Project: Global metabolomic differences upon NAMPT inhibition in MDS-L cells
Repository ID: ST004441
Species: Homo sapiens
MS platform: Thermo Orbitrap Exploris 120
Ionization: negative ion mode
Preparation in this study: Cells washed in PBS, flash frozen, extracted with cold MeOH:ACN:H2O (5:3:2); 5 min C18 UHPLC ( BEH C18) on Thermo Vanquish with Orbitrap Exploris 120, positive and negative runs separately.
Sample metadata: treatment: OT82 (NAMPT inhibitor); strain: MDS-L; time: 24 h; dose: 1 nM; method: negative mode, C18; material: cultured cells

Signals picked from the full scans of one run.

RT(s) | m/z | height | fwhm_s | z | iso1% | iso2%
33 | 305.069 | 2.0e6 | 4 | 2 | 22 | -
34 | 196.895 | 4.8e6 | 3 | - | - | -
34 | 197.895 | 5.3e5 | 3 | - | - | -
34 | 96.960 | 4.8e6 | 1 | - | - | -
34 | 134.895 | 2.1e6 | 1 | - | - | -
34 | 98.974 | 9.5e5 | 1 | - | - | -
35 | 320.062 | 1.8e6 | 4 | 1 | 13 | -
35 | 136.892 | 8.6e5 | 4 | - | - | -
35 | 401.060 | 6.3e5 | 4 | - | - | -
35 | 96.960 | 8.2e6 | 1 | - | - | -
35 | 611.145 | 1.3e6 | 5 | 1 | 22 | -
35 | 402.995 | 1.0e6 | 5 | 1 | 12 | -
35 | 302.052 | 6.5e5 | 4 | - | - | -
35 | 338.989 | 6.8e5 | 5 | - | - | -
36 | 303.083 | 2.8e6 | 3 | 1 | 12 | -
36 | 482.961 | 1.0e6 | 4 | - | - | -
36 | 285.073 | 8.6e5 | 3 | 1 | 18 | -
36 | 306.077 | 4.6e5 | 1 | - | - | -
36 | 319.044 | 5.1e5 | 5 | - | - | -
36 | 168.991 | 1.2e6 | 4 | - | - | -
36 | 178.940 | 1.2e6 | 2 | - | - | -
36 | 565.048 | 9.4e5 | 5 | 1 | 24 | -
36 | 606.074 | 6.8e5 | 5 | 1 | 26 | -
36 | 521.983 | 6.5e5 | 2 | - | - | -
36 | 366.960 | 6.4e5 | 4 | - | - | -
36 | 356.999 | 6.2e5 | 4 | - | - | -
37 | 289.033 | 1.1e6 | 4 | - | - | -
37 | 132.030 | 6.4e5 | 3 | - | - | -
37 | 684.831 | 4.4e5 | 3 | - | - | -
37 | 292.923 | 3.3e7 | 3 | 1 | 1 | 3
37 | 133.014 | 1.5e7 | 4 | 1 | 4 | 2
37 | 390.900 | 5.6e6 | 3 | - | - | -
37 | 488.877 | 1.7e6 | 3 | - | - | -
37 | 147.030 | 1.6e6 | 4 | - | - | -
37 | 505.989 | 1.2e6 | 3 | - | - | -
37 | 573.966 | 9.6e5 | 2 | - | - | -
37 | 586.854 | 9.4e5 | 3 | - | - | -
37 | 531.919 | 6.1e5 | 2 | - | - | -
37 | 184.986 | 5.4e5 | 4 | - | - | -
37 | 128.035 | 4.4e5 | 4 | - | - | -
37 | 194.946 | 1.4e8 | 3 | 1 | 0 | 2
37 | 176.936 | 9.9e7 | 3 | - | - | -
37 | 174.041 | 1.5e7 | 4 | 1 | 7 | -
37 | 146.046 | 5.4e6 | 4 | 1 | 5 | -
37 | 158.925 | 4.4e6 | 3 | - | - | -
37 | 268.983 | 4.1e6 | 4 | 1 | 4 | -
37 | 188.056 | 2.4e6 | 4 | 1 | 13 | -
37 | 259.022 | 1.4e6 | 4 | - | - | -
37 | 115.004 | 1.2e6 | 4 | - | - | -
37 | 140.012 | 8.4e5 | 2 | - | - | -
37 | 266.968 | 7.7e5 | 4 | - | - | -
37 | 671.944 | 6.5e5 | 2 | - | - | -
37 | 244.023 | 5.6e5 | 3 | - | - | -
37 | 88.988 | 5.4e5 | 4 | - | - | -
37 | 197.022 | 4.9e5 | 3 | - | - | -
37 | 96.970 | 2.4e8 | 4 | 1 | 0 | 1
37 | 78.959 | 2.8e7 | 4 | - | - | -
37 | 171.006 | 1.2e7 | 4 | 1 | 5 | 2
37 | 191.020 | 5.5e6 | 4 | 1 | 8 | -
37 | 475.989 | 1.7e6 | 2 | - | - | -
37 | 624.801 | 1.4e6 | 2 | - | - | -
37 | 526.824 | 1.3e6 | 2 | - | - | -
37 | 280.036 | 1.3e6 | 2 | - | - | -
38 | 132.946 | 5.5e7 | 3 | - | - | -
38 | 134.943 | 1.9e7 | 3 | - | - | -
38 | 314.905 | 8.0e6 | 1 | - | - | -
38 | 412.882 | 6.6e6 | 3 | - | - | -
38 | 168.043 | 9.5e5 | 2 | - | - | -
38 | 206.870 | 8.9e5 | 1 | - | - | -
38 | 268.870 | 7.6e5 | 1 | - | - | -
38 | 117.019 | 6.4e5 | 4 | - | - | -
38 | 208.867 | 6.3e5 | 1 | - | - | -
38 | 218.035 | 6.2e5 | 2 | - | - | -
38 | 296.895 | 5.6e5 | 1 | - | - | -
38 | 154.928 | 2.2e7 | 1 | - | - | -
38 | 216.928 | 9.7e6 | 1 | - | - | -
38 | 156.925 | 7.0e6 | 1 | - | - | -
38 | 274.887 | 5.1e6 | 1 | - | - | -
38 | 198.918 | 4.1e6 | 1 | - | - | -
38 | 136.918 | 1.5e6 | 1 | - | - | -
38 | 250.860 | 7.6e5 | 1 | - | - | -
38 | 80.975 | 6.4e5 | 5 | - | - | -
38 | 163.840 | 5.1e5 | 2 | - | - | -
38 | 165.837 | 4.6e5 | 2 | - | - | -
38 | 270.845 | 4.9e6 | 1 | - | - | -
38 | 272.843 | 4.8e6 | 1 | - | - | -
38 | 332.798 | 2.1e6 | 1 | - | - | -
38 | 530.700 | 7.1e5 | 1 | - | - | -
38 | 162.842 | 5.6e5 | 1 | - | - | -
38 | 330.801 | 4.2e6 | 1 | - | - | -
38 | 328.804 | 3.0e6 | 1 | - | - | -
38 | 388.760 | 2.8e6 | 1 | - | - | -
38 | 234.869 | 2.6e6 | 2 | - | - | -
38 | 528.656 | 2.0e6 | 1 | - | - | -
38 | 586.615 | 1.9e6 | 1 | - | - | -
38 | 386.763 | 1.9e6 | 1 | - | - | -
38 | 236.866 | 1.9e6 | 2 | - | - | -
38 | 526.659 | 1.9e6 | 1 | - | - | -
38 | 410.742 | 1.8e6 | 2 | - | - | -
38 | 470.697 | 1.8e6 | 2 | - | - | -
38 | 390.757 | 1.8e6 | 2 | - | - | -
38 | 584.618 | 1.6e6 | 1 | - | - | -
38 | 644.573 | 1.5e6 | 2 | - | - | -
38 | 646.570 | 1.4e6 | 1 | - | - | -
38 | 274.840 | 1.3e6 | 1 | - | - | -
38 | 588.612 | 1.2e6 | 1 | - | - | -
38 | 603.581 | 1.1e6 | 1 | 1 | 56 | -
38 | 408.745 | 1.1e6 | 1 | - | - | -
38 | 631.561 | 1.0e6 | 1 | - | - | -
38 | 530.653 | 9.9e5 | 2 | - | - | -
38 | 514.646 | 9.4e5 | 1 | - | - | -
38 | 515.644 | 9.2e5 | 1 | - | - | -
38 | 704.529 | 9.2e5 | 1 | - | - | -
38 | 497.680 | 9.1e5 | 1 | - | - | -
38 | 700.534 | 9.0e5 | 1 | - | - | -
38 | 516.643 | 8.6e5 | 1 | - | - | -
38 | 498.678 | 8.0e5 | 1 | - | - | -
38 | 504.677 | 7.8e5 | 1 | - | - | -
38 | 601.584 | 7.5e5 | 1 | - | - | -
38 | 513.647 | 7.3e5 | 1 | - | - | -
38 | 673.552 | 6.5e5 | 1 | - | - | -
38 | 758.493 | 6.3e5 | 1 | - | - | -
38 | 472.694 | 5.9e5 | 2 | - | - | -
38 | 440.720 | 5.9e5 | 1 | - | - | -
38 | 487.663 | 5.7e5 | 1 | - | - | -
38 | 508.670 | 5.6e5 | 1 | - | - | -
38 | 439.721 | 5.4e5 | 1 | - | - | -
38 | 582.620 | 5.1e5 | 1 | - | - | -
38 | 822.444 | 5.1e5 | 1 | - | - | -
38 | 296.822 | 4.9e5 | 2 | - | - | -
38 | 791.466 | 4.9e5 | 1 | - | - | -
38 | 787.470 | 4.8e5 | 1 | - | - | -
38 | 674.551 | 4.7e5 | 1 | - | - | -
38 | 777.457 | 4.3e5 | 1 | - | - | -
39 | 444.674 | 4.4e6 | 2 | - | - | -
39 | 468.700 | 2.4e6 | 1 | - | - | -
39 | 352.783 | 1.7e6 | 2 | - | - | -
39 | 440.680 | 1.5e6 | 2 | - | - | -
39 | 702.532 | 1.5e6 | 1 | - | - | -
39 | 642.576 | 1.3e6 | 1 | - | - | -
39 | 350.786 | 1.3e6 | 2 | - | - | -
39 | 573.603 | 1.3e6 | 1 | - | - | -
39 | 412.739 | 1.2e6 | 2 | - | - | -
39 | 590.569 | 1.1e6 | 1 | - | - | -
39 | 602.581 | 1.0e6 | 1 | - | - | -
39 | 572.604 | 1.0e6 | 1 | - | - | -
39 | 574.601 | 1.0e6 | 1 | - | - | -
39 | 589.570 | 9.9e5 | 1 | - | - | -
39 | 466.703 | 9.8e5 | 1 | - | - | -
39 | 543.625 | 9.4e5 | 1 | - | - | -
39 | 545.622 | 9.3e5 | 1 | - | - | -
39 | 354.780 | 8.8e5 | 2 | - | - | -
39 | 818.449 | 8.5e5 | 1 | 1 | 28 | 106
39 | 506.674 | 8.3e5 | 1 | - | - | -
39 | 760.490 | 8.1e5 | 1 | - | - | -
39 | 588.572 | 7.4e5 | 1 | - | - | -
39 | 591.567 | 7.4e5 | 1 | - | - | -
39 | 524.662 | 6.9e5 | 1 | - | - | -
39 | 575.600 | 6.7e5 | 1 | - | - | -
39 | 630.563 | 6.6e5 | 1 | - | - | -
39 | 508.623 | 6.4e5 | 1 | - | - | -
39 | 414.736 | 6.4e5 | 1 | - | - | -
39 | 446.718 | 6.3e5 | 1 | - | - | -
39 | 633.559 | 6.2e5 | 1 | - | - | -
39 | 546.620 | 5.9e5 | 1 | - | - | -
39 | 484.667 | 5.9e5 | 1 | - | - | -
39 | 720.498 | 5.9e5 | 1 | - | - | -
39 | 517.641 | 5.7e5 | 1 | - | - | -
39 | 749.475 | 5.6e5 | 1 | - | - | -
39 | 581.590 | 5.6e5 | 1 | - | - | -
39 | 688.520 | 5.3e5 | 1 | - | - | -
39 | 634.557 | 5.2e5 | 1 | - | - | -
39 | 789.468 | 5.2e5 | 1 | - | - | -
39 | 718.502 | 5.1e5 | 1 | - | - | -
39 | 542.626 | 4.8e5 | 1 | - | - | -
39 | 690.519 | 4.6e5 | 1 | - | - | -
39 | 776.461 | 4.4e5 | 1 | - | - | -
39 | 152.884 | 1.1e7 | 2 | - | - | -
39 | 150.887 | 1.1e7 | 2 | - | - | -
39 | 326.760 | 1.0e7 | 2 | - | - | -
39 | 328.757 | 8.3e6 | 2 | - | - | -
39 | 502.633 | 5.9e6 | 2 | 1 | 13 | 79
39 | 324.763 | 5.4e6 | 2 | - | - | -
39 | 562.588 | 5.3e6 | 2 | - | - | -
39 | 500.636 | 4.8e6 | 2 | 1 | 16 | -
39 | 384.718 | 4.4e6 | 2 | - | - | -
39 | 386.715 | 4.3e6 | 2 | - | - | -
39 | 442.677 | 4.0e6 | 2 | - | - | -
39 | 558.594 | 3.8e6 | 2 | - | - | -
39 | 154.881 | 3.8e6 | 2 | - | - | -
39 | 446.671 | 3.2e6 | 2 | - | - | -
39 | 330.754 | 3.1e6 | 2 | - | - | -
39 | 620.547 | 2.6e6 | 1 | 1 | 44 | 70
39 | 792.425 | 2.5e6 | 1 | - | - | -
39 | 618.550 | 2.5e6 | 1 | - | - | -
39 | 678.505 | 2.2e6 | 1 | - | - | -
39 | 506.627 | 2.0e6 | 1 | - | - | -
39 | 798.417 | 1.8e6 | 1 | - | - | -
39 | 648.527 | 1.6e6 | 1 | - | - | -
39 | 498.638 | 1.5e6 | 1 | - | - | -
39 | 676.508 | 1.4e6 | 1 | - | - | -
39 | 214.836 | 1.2e6 | 2 | - | - | -
39 | 556.597 | 1.2e6 | 1 | - | - | -
39 | 448.668 | 1.2e6 | 1 | - | - | -
39 | 800.414 | 1.1e6 | 1 | - | - | -
39 | 518.607 | 1.1e6 | 1 | - | - | -
39 | 656.515 | 1.1e6 | 1 | - | - | -
39 | 460.648 | 1.0e6 | 1 | - | - | -
39 | 332.751 | 9.6e5 | 1 | - | - | -
39 | 627.535 | 9.5e5 | 1 | - | - | -
39 | 544.623 | 9.1e5 | 1 | - | - | -
39 | 802.410 | 8.7e5 | 1 | - | - | -
39 | 762.487 | 8.6e5 | 1 | - | - | -
39 | 660.543 | 7.9e5 | 1 | - | - | -
39 | 674.511 | 7.3e5 | 1 | - | - | -
39 | 646.531 | 7.1e5 | 1 | - | - | -
39 | 634.524 | 6.9e5 | 1 | - | - | -
39 | 854.378 | 6.3e5 | 1 | - | - | -
39 | 624.541 | 6.3e5 | 1 | - | - | -
39 | 462.645 | 6.3e5 | 1 | - | - | -
39 | 778.458 | 6.0e5 | 1 | - | - | -
39 | 721.495 | 5.9e5 | 1 | - | - | -
39 | 663.537 | 5.5e5 | 1 | 1 | 50 | -
39 | 735.466 | 5.4e5 | 1 | - | - | -
39 | 486.664 | 5.4e5 | 1 | - | - | -
39 | 706.526 | 4.5e5 | 1 | - | - | -
39 | 804.406 | 4.3e5 | 1 | - | - | -
39 | 92.928 | 1.2e8 | 2 | - | - | -
39 | 94.925 | 7.8e7 | 2 | - | - | -
39 | 268.801 | 4.3e7 | 2 | - | - | -
39 | 270.798 | 2.7e7 | 2 | - | - | -
39 | 266.804 | 2.6e7 | 2 | - | - | -
39 | 96.922 | 1.4e7 | 2 | - | - | -
39 | 210.842 | 1.1e7 | 2 | - | - | -
39 | 272.795 | 7.9e6 | 2 | - | - | -
39 | 208.845 | 7.9e6 | 2 | - | - | -
39 | 560.591 | 6.1e6 | 2 | - | - | -
39 | 212.839 | 5.8e6 | 2 | - | - | -
39 | 794.423 | 3.8e6 | 1 | - | - | -
39 | 284.775 | 3.7e6 | 1 | - | - | -
39 | 796.420 | 3.7e6 | 1 | - | - | -
39 | 564.585 | 2.7e6 | 1 | - | - | -
39 | 388.712 | 2.4e6 | 2 | - | - | -
39 | 282.778 | 2.3e6 | 1 | - | - | -
39 | 286.772 | 2.3e6 | 1 | - | - | -
39 | 576.565 | 2.0e6 | 1 | - | - | -
39 | 382.721 | 2.0e6 | 2 | - | - | -
39 | 616.553 | 1.8e6 | 1 | - | - | -
39 | 619.548 | 1.7e6 | 1 | - | - | -
39 | 649.526 | 1.6e6 | 1 | 1 | 68 | -
39 | 294.825 | 1.6e6 | 2 | - | - | -
39 | 292.827 | 1.6e6 | 2 | - | - | -
39 | 647.529 | 1.6e6 | 1 | - | - | -
39 | 808.400 | 1.5e6 | 1 | - | - | -
39 | 578.562 | 1.5e6 | 1 | - | - | -
39 | 810.397 | 1.5e6 | 1 | - | - | -
39 | 812.394 | 1.4e6 | 1 | - | - | -
39 | 274.792 | 1.3e6 | 2 | - | - | -
39 | 566.582 | 1.3e6 | 1 | - | - | -
39 | 680.502 | 1.3e6 | 1 | - | - | -
39 | 628.534 | 1.2e6 | 1 | 1 | 46 | -
39 | 574.568 | 1.2e6 | 1 | - | - | -
39 | 458.651 | 1.1e6 | 1 | - | - | -
39 | 790.428 | 1.1e6 | 1 | - | - | -
39 | 344.730 | 1.1e6 | 1 | - | - | -
39 | 814.390 | 1.1e6 | 1 | - | - | -
39 | 516.609 | 1.0e6 | 1 | - | - | -
39 | 342.733 | 1.0e6 | 1 | - | - | -
39 | 400.692 | 1.0e6 | 1 | - | - | -
39 | 108.902 | 9.6e5 | 2 | - | - | -
39 | 520.604 | 9.4e5 | 1 | - | - | -
39 | 390.709 | 8.6e5 | 2 | - | - | -
39 | 571.606 | 8.4e5 | 1 | - | - | -
39 | 580.559 | 8.1e5 | 1 | - | - | -
39 | 737.463 | 8.0e5 | 1 | 1 | 74 | -
39 | 806.404 | 7.8e5 | 1 | - | - | -
39 | 110.899 | 7.7e5 | 2 | - | - | -
39 | 402.689 | 7.7e5 | 1 | - | - | -
39 | 719.499 | 7.6e5 | 1 | - | - | -
39 | 636.521 | 7.5e5 | 1 | - | - | -
39 | 734.467 | 7.0e5 | 1 | - | - | -
39 | 288.769 | 6.9e5 | 1 | - | - | -
39 | 340.736 | 5.6e5 | 1 | - | - | -
39 | 522.633 | 4.8e5 | 1 | - | - | -
39 | 514.612 | 4.7e5 | 1 | - | - | -
39 | 510.620 | 4.5e5 | 1 | - | - | -
40 | 278.830 | 8.0e6 | 1 | - | - | -
40 | 276.833 | 6.3e6 | 1 | - | - | -
40 | 280.827 | 3.7e6 | 1 | - | - | -
40 | 336.788 | 2.3e6 | 1 | - | - | -
40 | 350.804 | 2.3e6 | 1 | - | - | -
40 | 454.703 | 1.7e6 | 1 | - | - | -
40 | 352.801 | 1.6e6 | 1 | - | - | -
40 | 338.785 | 1.6e6 | 1 | - | - | -
40 | 584.636 | 1.5e6 | 1 | - | - | -
40 | 512.661 | 1.5e6 | 1 | - | - | -
40 | 510.665 | 1.5e6 | 1 | - | - | -
40 | 146.983 | 1.4e6 | 2 | - | - | -
40 | 466.721 | 1.1e6 | 1 | - | - | -
40 | 586.633 | 1.1e6 | 1 | - | - | -
40 | 394.747 | 1.1e6 | 1 | - | - | -
40 | 568.623 | 9.7e5 | 1 | - | - | -
40 | 392.753 | 7.1e5 | 2 | - | - | -
40 | 148.980 | 6.6e5 | 1 | - | - | -
40 | 450.710 | 5.9e5 | 1 | - | - | -
40 | 215.033 | 9.7e6 | 2 | 1 | 7 | 31
40 | 292.845 | 7.6e6 | 1 | - | - | -
40 | 290.848 | 5.8e6 | 1 | - | - | -
40 | 314.893 | 5.6e6 | 2 | - | - | -
40 | 89.024 | 5.4e6 | 2 | - | - | -
40 | 300.877 | 5.3e6 | 1 | - | - | -
40 | 302.874 | 4.8e6 | 1 | - | - | -
40 | 294.842 | 3.8e6 | 1 | - | - | -
40 | 232.890 | 3.1e6 | 1 | - | - | -
40 | 218.874 | 3.1e6 | 1 | - | - | -
40 | 374.848 | 2.9e6 | 1 | - | - | -
40 | 360.833 | 2.4e6 | 1 | - | - | -
40 | 372.851 | 2.3e6 | 1 | - | - | -
40 | 234.887 | 2.3e6 | 1 | - | - | -
40 | 286.862 | 2.3e6 | 1 | - | - | -
40 | 220.871 | 2.3e6 | 1 | - | - | -
40 | 288.859 | 2.1e6 | 1 | - | - | -
40 | 171.027 | 2.0e6 | 1 | - | - | -
40 | 358.836 | 2.0e6 | 1 | - | - | -
40 | 304.871 | 1.5e6 | 1 | - | - | -
40 | 376.846 | 1.2e6 | 1 | - | - | -
40 | 362.830 | 1.2e6 | 1 | - | - | -
40 | 222.868 | 1.0e6 | 1 | - | - | -
40 | 418.792 | 9.8e5 | 1 | - | - | -
40 | 160.915 | 9.4e5 | 1 | - | - | -
40 | 302.856 | 9.2e5 | 2 | - | - | -
40 | 456.852 | 9.1e5 | 1 | - | - | -
40 | 157.012 | 9.1e5 | 1 | - | - | -
40 | 236.884 | 8.7e5 | 1 | - | - | -
40 | 316.872 | 8.5e5 | 3 | - | - | -
40 | 432.807 | 8.3e5 | 1 | - | - | -
40 | 282.824 | 7.3e5 | 1 | - | - | -
40 | 362.812 | 6.9e5 | 1 | - | - | -
40 | 360.815 | 6.5e5 | 1 | - | - | -
40 | 306.077 | 6.5e5 | 1 | - | - | -
40 | 304.853 | 6.2e5 | 1 | - | - | -
40 | 376.828 | 5.5e5 | 1 | - | - | -
40 | 374.831 | 4.4e5 | 2 | - | - | -
40 | 102.957 | 2.2e7 | 3 | - | - | -
40 | 104.954 | 6.9e6 | 3 | - | - | -
40 | 338.937 | 4.8e6 | 6 | - | - | -
40 | 316.890 | 4.7e6 | 1 | - | - | -
40 | 324.922 | 4.6e6 | 4 | 1 | 7 | 70
40 | 179.056 | 3.3e6 | 2 | - | - | -
40 | 256.934 | 3.2e6 | 5 | - | - | -
40 | 242.918 | 2.7e6 | 2 | - | - | -
40 | 396.896 | 2.7e6 | 2 | - | - | -
40 | 382.880 | 2.5e6 | 1 | - | - | -
40 | 398.893 | 2.4e6 | 2 | - | - | -
40 | 258.931 | 2.4e6 | 5 | - | - | -
40 | 384.877 | 2.2e6 | 2 | - | - | -
40 | 310.906 | 2.2e6 | 2 | - | - | -
40 | 244.916 | 1.8e6 | 2 | - | - | -
40 | 392.909 | 1.5e6 | 3 | - | - | -
40 | 244.898 | 1.4e6 | 4 | - | - | -
40 | 318.887 | 1.4e6 | 1 | - | - | -
40 | 184.960 | 1.4e6 | 5 | - | - | -
40 | 312.903 | 1.3e6 | 2 | - | - | -
40 | 228.903 | 1.2e6 | 2 | - | - | -
40 | 464.883 | 9.8e5 | 2 | - | - | -
40 | 480.896 | 9.4e5 | 5 | - | - | -
40 | 466.880 | 8.8e5 | 2 | - | - | -
40 | 174.931 | 8.8e5 | 1 | - | - | -
40 | 664.800 | 8.4e5 | 1 | - | - | -
40 | 400.890 | 7.5e5 | 1 | - | - | -
40 | 230.900 | 7.3e5 | 2 | - | - | -
40 | 450.868 | 7.1e5 | 2 | - | - | -
40 | 225.062 | 7.1e5 | 2 | - | - | -
40 | 606.842 | 6.3e5 | 2 | - | - | -
40 | 312.885 | 6.3e5 | 3 | - | - | -
40 | 532.871 | 6.1e5 | 2 | - | - | -
40 | 296.890 | 5.5e5 | 1 | - | - | -
40 | 378.893 | 4.8e5 | 1 | - | - | -
40 | 678.816 | 4.4e5 | 3 | - | - | -
40 | 260.928 | 4.3e5 | 2 | - | - | -
40 | 604.845 | 4.3e5 | 2 | - | - | -
40 | 340.934 | 3.0e6 | 6 | - | - | -
40 | 394.906 | 8.5e5 | 3 | - | - | -
40 | 548.883 | 8.5e5 | 3 | - | - | -
40 | 320.935 | 7.5e5 | 2 | - | - | -
40 | 560.902 | 7.4e5 | 5 | - | - | -
41 | 408.922 | 1.9e6 | 5 | - | - | -
41 | 218.103 | 1.6e6 | 1 | - | - | -
41 | 346.056 | 8.3e5 | 1 | - | - | -
41 | 546.886 | 7.2e5 | 3 | - | - | -
41 | 196.059 | 5.5e5 | 1 | - | - | -
41 | 246.895 | 4.7e5 | 4 | - | - | -
41 | 452.865 | 4.5e5 | 2 | - | - | -
41 | 212.090 | 3.9e6 | 1 | - | - | -
41 | 198.075 | 3.2e6 | 1 | - | - | -
41 | 130.087 | 3.1e6 | 1 | - | - | -
41 | 188.046 | 2.0e6 | 1 | - | - | -
41 | 376.097 | 1.1e6 | 1 | - | - | -
41 | 194.989 | 1.1e6 | 4 | - | - | -
41 | 294.094 | 9.1e5 | 1 | - | - | -
